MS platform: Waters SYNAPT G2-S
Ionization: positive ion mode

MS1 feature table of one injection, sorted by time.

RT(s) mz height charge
418 464.283 9.2e2 -
419 1169.073 9.6e2 -
420 221.151 4.1e3 -
420 1170.193 1.5e3 -
420 1100.596 7.0e2 -
421 308.207 7.7e2 -
421 1100.661 6.0e2 -
423 390.131 8.6e2 -
424 179.143 5.4e3 1
424 368.150 3.2e3 1
424 384.117 2.9e3 -
425 1069.557 3.9e3 1
425 1170.329 6.8e2 -
425 1050.524 4.5e2 -
425 444.148 4.4e2 -
425 402.088 4.0e2 -
428 1181.704 4.4e2 -
430 1166.330 3.9e2 -
431 335.219 4.2e2 -
432 376.259 8.4e3 -
432 398.242 1.6e3 -
432 423.234 5.7e2 -
432 1097.721 4.2e2 -
432 1166.390 3.7e2 -
433 219.138 1.4e3 -
434 460.193 1.2e3 -
434 235.168 4.0e2 -
435 214.253 8.4e2 -
435 1040.358 4.5e2 -
436 194.118 3.9e2 -
437 228.270 8.1e2 -
437 275.203 3.7e2 -
439 247.167 6.2e2 -
439 1097.778 3.7e2 -
440 357.206 1.5e3 -
443 144.993 6.7e2 -
444 974.488 1.2e3 1
445 279.231 8.3e2 -
446 974.496 1.8e3 1
446 186.185 5.7e2 -
448 337.201 5.7e2 -
448 979.451 3.9e2 1
449 975.505 7.4e2 -
449 348.326 5.1e2 -
451 268.263 6.8e3 -
451 371.327 2.8e3 -
451 674.506 4.0e2 -
452 337.235 1.0e3 -
452 353.208 5.2e2 -
454 350.254 1.3e3 1
454 105.034 4.6e2 -
455 307.188 1.8e3 1
455 346.310 1.4e3 -
455 249.184 5.9e2 -
455 323.162 5.9e2 -
456 436.201 4.3e2 -
459 175.133 6.9e3 -
459 103.076 6.5e3 -
459 518.324 2.0e3 -
462 277.217 4.8e2 -
463 732.549 4.8e2 -
464 374.326 2.1e3 -
465 346.311 4.5e2 -
466 494.324 4.7e3 -
466 823.312 4.4e3 1
466 839.288 3.1e3 1
466 242.284 5.9e2 -
466 397.163 5.6e2 -
467 818.357 2.3e3 1
470 337.273 1.5e3 -
473 327.078 2.5e3 -
473 526.292 5.8e2 -
474 568.339 2.4e3 1
474 480.345 8.6e2 -
474 355.284 7.8e2 -
474 401.236 4.0e2 -
475 337.274 1.3e3 1
475 255.279 4.8e2 -
475 269.209 4.4e2 -
476 460.280 1.7e3 -
476 790.587 4.9e2 -
476 376.357 4.2e2 -
477 558.296 6.0e3 -
477 502.329 1.6e3 -
477 104.107 1.4e3 -
478 279.232 6.3e2 -
478 388.342 3.9e2 -
478 810.427 3.9e2 -
479 263.197 4.7e2 -
479 330.335 3.6e2 -
480 413.136 8.4e2 1
480 374.342 7.6e2 -
481 413.268 6.2e2 -
481 357.170 6.2e2 -
481 194.118 3.6e2 -
483 212.238 1.3e3 -
483 119.086 7.8e2 -
483 479.271 3.8e2 -
484 496.339 8.3e3 -
484 296.295 3.6e3 -
484 399.358 3.2e3 -
486 277.216 1.5e3 -
486 105.034 1.0e3 -
486 325.212 7.7e2 -
486 282.279 4.9e2 -
487 381.110 2.8e3 1
487 163.076 1.5e3 -
488 314.342 1.8e3 -
488 608.404 1.8e3 -
488 335.219 1.5e3 1
488 558.411 6.2e2 -
488 848.629 4.3e2 -
489 269.210 1.8e3 -
489 820.568 1.1e3 1
489 543.339 8.5e2 -
489 313.235 7.9e2 -
489 351.193 7.2e2 -
489 672.414 5.9e2 -
489 565.351 5.4e2 -
489 813.451 4.1e2 -
489 256.300 3.9e2 -
490 437.206 7.7e3 -
490 429.282 1.9e3 1
490 440.358 1.0e3 -
490 313.274 9.4e2 1
490 864.588 8.3e2 -
490 445.260 7.6e2 -
490 521.325 5.1e2 -
490 797.462 4.2e2 -
491 395.206 5.8e3 1
491 732.509 5.0e3 1
491 484.253 3.2e3 1
491 776.536 3.1e3 1
491 283.263 2.8e3 -
491 733.510 1.9e3 1
491 820.560 1.4e3 1
491 467.227 1.4e3 -
491 225.113 8.1e2 -
491 753.438 6.4e2 1
491 709.417 6.2e2 1
492 688.483 8.3e3 1
492 473.308 6.7e3 1
492 227.201 4.5e3 1
492 286.310 3.0e3 -
492 534.295 2.6e3 -
492 149.024 2.6e3 -
492 489.282 2.5e3 1
492 451.326 1.9e3 1
492 665.384 1.6e3 1
492 709.410 9.8e2 1
492 693.438 9.1e2 -
492 345.263 5.6e2 -
492 468.353 5.4e2 -
493 495.353 8.7e3 -
493 533.308 6.9e3 1
493 539.378 6.8e3 1
493 577.334 4.2e3 1
493 512.378 4.2e3 1
493 583.404 3.4e3 1
493 522.355 3.1e3 -
493 605.386 2.4e3 1
493 627.431 1.7e3 1
493 277.215 1.4e3 1
493 649.414 1.1e3 1
493 962.413 6.6e2 -
493 389.290 4.8e2 -
493 672.460 4.3e2 -
494 561.360 7.2e3 1
494 621.359 2.9e3 1
494 341.317 5.3e2 -
494 270.315 4.1e2 -
494 978.390 4.0e2 1
495 272.259 1.8e3 -
495 400.342 1.6e3 1
495 255.232 3.7e2 -
496 372.347 6.5e3 -
496 317.115 1.1e3 -
497 301.141 8.3e3 1
498 304.300 1.8e3 -
498 457.364 5.5e2 -
499 544.337 1.6e3 -
499 428.373 9.3e2 -
499 429.378 4.6e2 -
502 295.188 1.2e3 -
502 279.231 1.1e3 -
503 416.373 1.7e3 1
503 378.260 6.9e2 -
504 702.497 8.6e2 -
504 319.224 5.9e2 -
505 358.368 2.9e3 -
505 614.447 1.9e3 1
505 584.400 4.4e2 1
506 570.422 3.1e3 -
506 813.452 4.5e2 1
506 306.279 3.9e2 -
506 496.351 3.8e2 -
507 227.201 4.2e3 1
507 526.395 2.5e3 -
507 355.246 2.1e3 -
507 369.383 1.1e3 -
507 314.343 6.7e2 -
507 465.344 4.4e2 -
507 600.472 3.8e2 -
508 508.377 3.1e3 -
508 283.224 2.0e3 -
508 228.233 2.0e3 -
508 311.219 5.1e2 -
508 498.403 4.3e2 -
509 678.477 1.6e3 1
509 722.506 1.2e3 -
509 766.529 6.6e2 -
509 556.443 6.5e2 1
509 327.250 5.9e2 -
509 730.493 5.4e2 -
510 634.452 2.2e3 1
510 686.468 6.8e2 1
511 590.425 3.4e3 1
511 313.214 1.6e3 1
511 812.442 1.4e3 -
511 642.442 6.4e2 1
511 598.413 5.4e2 -
511 291.229 4.6e2 -
511 269.247 3.7e2 -
512 546.400 3.4e3 1
512 502.374 3.0e3 1
512 331.224 2.9e3 1
512 268.300 1.9e3 -
512 458.348 1.6e3 -
512 441.321 1.2e3 1
512 342.373 7.1e2 -
512 372.346 4.7e2 -
512 529.378 3.8e2 -
513 375.250 1.3e3 -
513 397.294 7.1e2 -
513 347.198 6.6e2 -
513 391.224 6.0e2 -
513 227.128 4.1e2 -
514 566.381 3.7e3 1
514 311.295 1.3e3 -
514 813.443 6.9e2 -
514 814.553 3.6e2 -
515 350.266 2.0e3 -
515 425.215 1.2e3 -
515 282.279 1.2e3 -
515 366.241 1.1e3 -
515 526.391 7.6e2 -
516 309.204 1.3e3 -
516 495.348 3.7e2 -
518 363.251 2.0e3 1
518 379.225 1.1e3 1
518 369.347 9.1e2 -
518 327.099 5.6e2 -
519 312.363 7.4e3 1
519 428.373 1.3e3 -
519 415.188 3.7e2 -
520 400.378 2.9e3 1
520 315.228 4.2e2 -
521 297.240 2.2e3 -
521 813.435 4.4e2 1
522 732.545 2.2e3 1
522 228.232 9.4e2 -
522 326.378 7.8e2 -
522 615.489 5.4e2 -
522 311.126 4.2e2 -
523 688.520 2.6e3 1
523 702.531 6.6e2 -
524 600.468 6.8e3 -
524 644.494 4.2e3 1
524 357.210 6.1e2 -
524 305.245 5.2e2 -
524 482.366 4.9e2 -
525 570.457 2.0e3 -
525 672.523 1.5e3 1
525 383.364 8.4e2 -
525 483.407 6.7e2 -
525 662.446 4.5e2 -
525 847.402 3.7e2 -
526 451.362 6.4e3 1
526 495.388 2.3e3 -
526 737.261 1.3e3 -
526 313.214 7.8e2 -
526 618.419 4.9e2 -
526 547.357 3.8e2 -
527 297.239 6.4e3 1
527 424.363 5.8e3 -
527 341.267 5.4e3 -
527 151.097 2.7e3 -
527 357.239 2.6e3 -
527 195.123 1.9e3 -
527 401.265 1.4e3 -
527 133.086 1.3e3 -
527 429.261 1.0e3 -
527 177.113 6.7e2 -
527 239.149 6.1e2 -
527 351.100 3.6e2 -
528 579.293 5.6e2 1
528 530.365 4.7e2 -
529 374.303 8.4e2 -
529 399.215 5.1e2 -
529 670.505 3.8e2 -
531 367.246 1.2e3 -
531 886.608 5.6e2 -
532 798.552 5.0e2 -
532 337.274 4.7e2 -
532 952.734 3.6e2 -
534 388.393 6.5e3 1
534 427.245 1.4e3 -
534 445.235 9.4e2 -
534 335.126 4.9e2 -
534 377.266 4.4e2 -
534 755.533 4.3e2 -
534 263.237 3.8e2 -
535 668.618 2.3e3 1
535 710.505 9.7e2 1
535 812.567 4.7e2 -
535 636.469 4.7e2 -
535 642.477 3.6e2 -
536 311.256 6.8e3 1
536 730.568 1.3e3 1
536 327.230 1.2e3 -
536 908.694 6.9e2 -
536 666.480 5.0e2 -
536 301.074 4.2e2 -
537 161.060 1.6e3 -
537 724.520 1.2e3 1
537 768.546 7.5e2 1
537 834.615 6.7e2 -
537 133.064 6.6e2 -
537 510.400 5.3e2 -
538 746.560 1.7e3 1
538 790.588 1.4e3 1
538 680.495 1.1e3 1
538 794.596 6.0e2 -
539 702.536 3.0e3 1
539 397.379 2.0e3 1
539 689.484 6.3e2 -
539 592.441 4.3e2 -
539 578.440 4.2e2 -
539 307.262 3.8e2 -
539 301.078 3.5e2 -
540 658.509 3.8e3 1
540 427.245 1.4e3 -
540 371.127 6.8e2 -
540 469.318 5.8e2 -
540 399.249 5.6e2 -
540 489.284 5.1e2 -
540 638.396 4.0e2 -
541 570.456 5.4e3 1
541 614.483 4.7e3 1
541 256.263 4.0e3 -
541 340.394 1.6e3 -
541 908.702 1.1e3 -
541 361.366 9.8e2 -
541 495.357 6.3e2 -
541 350.254 5.3e2 -
541 355.153 4.5e2 -
541 355.260 3.7e2 -
542 509.404 9.7e2 -
542 489.209 8.7e2 1
542 445.267 6.3e2 -
542 638.386 5.3e2 1
542 462.291 4.6e2 -
542 453.261 4.5e2 -
542 703.550 3.9e2 -
542 738.571 3.8e2 -
542 818.590 3.6e2 -
543 421.352 8.4e3 1
543 377.326 8.1e3 1
543 482.405 6.7e3 1
543 438.379 5.3e3 1
543 465.378 2.9e3 1
543 171.138 2.5e3 -
543 337.234 2.4e3 -
543 441.260 2.1e3 -
543 333.300 1.9e3 -
543 355.283 1.8e3 1
543 151.097 1.4e3 -
543 195.123 1.1e3 -
543 399.307 1.1e3 -
543 415.280 9.5e2 -
543 107.071 4.6e2 -
543 391.280 4.0e2 -
543 663.454 3.8e2 -
544 638.607 1.2e3 1
544 371.256 1.2e3 -
544 437.287 7.0e2 -
544 177.112 4.8e2 -
544 803.649 4.6e2 -
544 789.601 4.2e2 -
544 661.502 4.0e2 -
545 788.613 1.2e3 1
545 480.329 7.2e2 -
545 577.332 4.3e2 -
545 473.264 4.1e2 -
545 734.542 4.0e2 -
545 952.728 4.0e2 -
545 451.325 3.6e2 -
546 279.093 2.0e3 -
546 864.676 1.6e3 -
546 282.279 9.6e2 -
